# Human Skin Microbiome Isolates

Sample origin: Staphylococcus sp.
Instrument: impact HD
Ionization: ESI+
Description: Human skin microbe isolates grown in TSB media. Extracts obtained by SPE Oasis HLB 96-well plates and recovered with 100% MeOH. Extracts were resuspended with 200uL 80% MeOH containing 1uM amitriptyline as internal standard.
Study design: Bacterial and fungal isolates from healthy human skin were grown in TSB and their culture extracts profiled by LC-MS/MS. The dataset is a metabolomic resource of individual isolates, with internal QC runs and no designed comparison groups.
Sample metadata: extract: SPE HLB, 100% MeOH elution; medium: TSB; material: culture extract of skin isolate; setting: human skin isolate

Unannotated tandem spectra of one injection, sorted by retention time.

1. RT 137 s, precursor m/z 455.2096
70.0316/19
84.0133/10
84.0494/9
129.0767/16
167.0597/11
169.1126/10
183.1289/6
195.0574/7
215.1216/100
216.1246/17

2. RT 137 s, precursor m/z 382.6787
70.0317/22
129.0768/25
147.0893/35
167.0598/44
183.1298/25
195.0578/33
196.0417/31
217.1165/34
244.1503/100
286.1639/35

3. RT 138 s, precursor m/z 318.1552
70.0316/33
84.0495/34
129.0770/51
136.0513/34
147.0892/26
159.0909/31
227.1008/51
244.1506/57
255.0985/30
300.1592/100

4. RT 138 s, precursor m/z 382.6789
129.0770/19
147.0896/25
167.0601/41
178.0297/18
183.1295/25
195.0573/33
196.0421/34
217.1166/30
244.1505/100
286.1641/34

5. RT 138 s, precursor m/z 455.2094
70.0320/16
84.0131/6
86.0652/6
129.0762/10
167.0603/9
169.1126/11
195.0572/8
215.1219/100
216.1248/13
245.0981/7

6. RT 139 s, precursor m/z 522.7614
86.0658/32
129.0769/25
148.0369/27
185.0723/36
235.0766/47
242.1339/26
332.1352/100
420.2531/26
472.2365/29
495.2887/30

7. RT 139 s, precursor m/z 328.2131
70.0314/35
72.0478/23
84.0497/14
86.0657/90
110.0437/18
116.0438/100
129.0766/14
183.1293/33
185.1452/79
229.1385/18

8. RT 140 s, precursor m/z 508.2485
86.0656/10
110.0437/100
111.0465/7
209.0860/10
227.0977/48
228.1004/6
391.2017/28
392.2047/8
419.1978/17
508.2475/42

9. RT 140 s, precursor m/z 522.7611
70.0314/22
86.0654/38
129.0774/30
148.0370/29
185.0723/30
235.0770/44
240.1186/22
242.1347/27
332.1353/100
472.2363/31

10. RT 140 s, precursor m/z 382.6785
70.0317/18
129.0772/19
147.0893/26
167.0601/46
183.1294/20
195.0577/33
196.0421/30
217.1163/32
244.1506/100
286.1633/26

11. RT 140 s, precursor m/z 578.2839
120.0544/27
185.0719/26
217.1142/42
226.1020/25
229.1383/100
245.1124/22
331.1518/36
350.1290/24
376.1815/34
428.2082/56

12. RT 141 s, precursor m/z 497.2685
70.0316/12
127.0618/30
129.0764/6
133.0368/7
155.0592/49
156.0613/5
213.0701/15
230.0975/100
231.0996/15
240.1558/5
